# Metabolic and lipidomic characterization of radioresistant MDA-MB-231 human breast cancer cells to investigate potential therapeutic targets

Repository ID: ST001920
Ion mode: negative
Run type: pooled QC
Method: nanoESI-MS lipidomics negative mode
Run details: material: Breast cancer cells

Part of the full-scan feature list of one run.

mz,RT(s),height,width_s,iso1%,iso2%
818.4,15,5.5e3,6,47,-
616.2,15,5.3e3,2,-,-
509.0,15,4.7e3,6,-,-
614.1,15,4.3e3,11,-,-
511.3,15,4.2e3,2,54,-
594.9,15,4.2e3,2,-,-
861.6,15,3.6e3,5,-,-
776.5,15,2.9e3,7,-,-
564.1,15,1.2e4,4,-,-
887.6,15,5.9e3,5,-,-
578.1,15,5.5e3,13,-,-
761.2,15,5.1e3,10,53,-
534.0,15,3.9e3,5,-,-
540.0,15,3.5e3,10,-,-
819.5,15,3.4e3,4,-,-
550.4,15,3.1e3,2,-,-
788.7,15,9.1e3,1,-,-
568.1,15,6.1e3,9,-,-
567.1,15,4.2e3,8,-,-
559.7,15,3.5e3,1,-,-
836.5,15,3.2e3,8,-,-
831.5,15,2.9e3,7,-,-
563.5,15,1.2e4,2,-,-
718.6,15,5.3e3,3,-,-
596.4,15,4.5e3,1,-,-
509.5,15,4.0e3,2,-,-
592.6,15,3.5e3,2,-,-
722.5,15,2.9e3,5,44,-
557.0,15,4.6e3,6,-,-
758.1,15,4.4e3,15,-,-
784.1,15,4.6e3,5,-,-
808.8,15,3.8e3,4,-,-
810.0,15,3.8e3,10,74,-
537.8,15,3.8e3,1,-,-
540.3,15,3.3e3,4,-,-
759.8,15,7.2e3,7,-,-
596.2,15,6.2e3,7,-,-
761.4,15,6.0e3,7,-,-
538.7,15,5.1e3,7,-,-
580.5,15,3.6e3,3,-,-
885.2,15,3.6e3,1,-,-
564.5,16,9.4e3,3,-,-
887.7,16,4.8e3,1,-,-
552.2,16,3.6e3,4,-,-
819.5,16,3.5e3,4,-,-
535.3,16,7.7e3,2,-,-
787.9,16,7.5e3,6,-,-
610.2,16,6.2e3,13,-,-
834.5,16,3.4e3,11,-,-
806.3,16,3.1e3,7,-,-
775.6,16,2.9e3,4,-,-
584.6,16,1.3e4,7,-,-
562.1,16,8.3e3,9,-,-
787.2,16,8.3e3,5,-,-
863.6,16,5.8e3,6,-,-
614.4,16,3.3e3,5,-,-
758.1,16,4.7e3,3,-,-
538.1,16,4.6e3,9,-,-
592.2,16,4.3e3,10,60,-
590.4,16,4.2e3,2,-,-
597.8,16,3.2e3,9,-,-
551.3,16,3.1e3,12,-,-
886.6,16,5.2e3,9,-,-
511.0,16,4.7e3,12,-,-
784.1,16,3.8e3,8,-,-
589.7,16,3.1e3,4,-,-
1037.4,16,2.9e3,6,-,-
835.6,16,5.4e3,4,-,-
510.1,16,2.9e3,11,-,-
537.0,16,1.2e4,9,-,-
760.2,16,8.5e3,12,-,-
785.4,16,6.7e3,2,-,-
609.1,16,6.2e3,7,-,-
835.8,16,4.0e3,1,-,-
761.6,16,3.9e3,1,-,-
810.1,16,3.0e3,5,-,-
577.0,16,3.0e3,7,-,-
562.6,17,1.4e4,2,-,-
566.3,17,6.6e3,5,-,-
610.7,17,5.6e3,4,-,-
568.0,17,5.4e3,3,44,-
594.9,17,5.0e3,3,-,-
790.6,17,4.5e3,3,-,-
1066.7,17,3.3e3,12,-,-
637.0,17,2.9e3,4,-,-
536.0,17,6.1e3,7,-,-
560.3,17,4.5e3,7,-,-
581.9,17,3.6e3,3,-,-
580.7,17,3.5e3,4,-,-
549.9,17,3.3e3,5,-,-
608.3,17,5.5e3,4,-,-
759.5,17,5.3e3,8,-,-
509.3,17,4.4e3,1,-,-
632.0,17,2.9e3,2,-,-
719.6,17,2.9e3,2,-,-
633.0,17,2.8e3,6,-,-
786.4,17,1.0e4,1,-,-
885.5,17,8.2e3,3,-,-
583.1,17,6.4e3,5,-,-
616.0,17,5.8e3,12,52,-
539.0,17,5.4e3,6,-,-
748.6,17,5.3e3,4,-,-
578.6,17,3.0e3,1,-,-
581.2,17,2.8e3,7,-,-
787.9,17,8.3e3,5,-,-
610.9,17,5.8e3,5,-,-
565.1,17,1.2e4,2,-,-
612.1,17,5.3e3,5,-,-
556.9,17,4.0e3,4,-,-
590.2,17,3.7e3,5,-,-
595.7,17,3.3e3,2,-,-
805.4,17,3.3e3,5,-,-
585.3,17,1.1e4,2,-,-
535.1,17,9.3e3,9,-,-
718.6,17,5.5e3,5,-,-
810.7,17,3.0e3,6,-,-
657.1,17,2.8e3,4,-,-
609.9,18,5.3e3,7,-,-
790.4,18,5.1e3,9,-,-
511.2,18,4.3e3,4,-,-
593.4,18,3.4e3,5,-,-
721.6,18,3.2e3,5,-,-
1067.4,18,3.1e3,5,-,-
607.0,18,5.1e3,10,-,-
808.5,18,4.4e3,5,81,-
759.3,18,3.9e3,1,-,-
591.9,18,3.6e3,2,-,-
1064.4,18,3.4e3,4,-,-
591.1,18,3.2e3,6,-,-
510.2,18,3.0e3,8,-,-
750.5,18,2.8e3,1,-,-
887.6,18,5.6e3,2,-,-
1065.8,18,3.6e3,4,-,-
616.9,18,3.2e3,4,-,-
510.8,18,3.0e3,1,-,-
787.3,18,7.1e3,8,-,-
642.1,18,3.1e3,8,-,-
613.1,18,4.4e3,9,-,-
614.2,18,4.0e3,4,-,-
761.8,18,3.8e3,3,-,-
589.0,18,3.7e3,7,-,-
864.7,18,3.4e3,8,58,-
580.8,18,3.1e3,6,-,-
1067.0,18,2.9e3,2,-,-
552.2,18,2.8e3,2,-,-
586.1,18,7.7e3,11,-,-
609.5,18,4.2e3,6,-,-
633.2,18,3.3e3,5,-,-
805.7,18,3.2e3,3,-,-
615.1,18,3.0e3,4,-,-
565.7,19,7.1e3,2,-,-
536.2,19,6.9e3,6,-,-
534.4,19,5.1e3,1,-,-
750.5,19,3.4e3,3,46,-
789.6,19,5.5e3,8,-,-
785.0,19,3.8e3,1,-,-
540.2,19,3.0e3,5,-,-
746.6,19,3.0e3,6,-,-
594.2,19,1.0e4,9,-,-
535.2,19,8.6e3,4,-,-
593.7,19,6.9e3,2,-,-
807.0,19,3.9e3,6,-,-
558.4,19,3.7e3,2,-,-
626.1,19,3.2e3,7,-,-
577.4,19,2.9e3,4,-,-
587.3,19,6.8e3,2,-,-
887.6,19,6.1e3,2,55,-
576.2,19,3.8e3,9,-,-
762.5,19,3.2e3,6,55,-
617.1,19,3.1e3,3,-,-
776.5,19,2.8e3,4,-,-
584.8,19,1.2e4,1,-,-
586.3,19,6.8e3,5,-,-
789.1,19,6.3e3,17,54,-
597.2,19,3.9e3,10,-,-
552.0,19,3.1e3,2,-,-
512.1,19,2.9e3,6,-,-
563.8,19,8.8e3,1,-,-
592.4,19,5.0e3,2,-,-
509.0,19,4.6e3,6,-,-
758.8,19,3.2e3,3,-,-
834.6,19,2.9e3,3,-,-
786.0,19,1.3e4,9,-,-
885.6,19,8.3e3,5,-,-
595.2,19,5.6e3,7,-,-
835.6,19,4.7e3,4,-,-
784.2,19,4.4e3,4,-,-
630.8,19,3.9e3,3,-,-
601.1,19,2.8e3,6,-,-
582.7,19,5.4e3,8,-,-
608.1,19,5.3e3,9,-,-
608.5,19,5.2e3,4,-,-
889.6,19,3.9e3,2,-,-
832.6,19,3.0e3,5,-,-
565.3,20,1.1e4,2,-,-
606.5,20,4.4e3,2,-,-
588.1,20,4.2e3,9,-,-
789.7,20,4.2e3,1,-,-
598.1,20,2.9e3,4,-,-
564.1,20,1.2e4,6,-,-
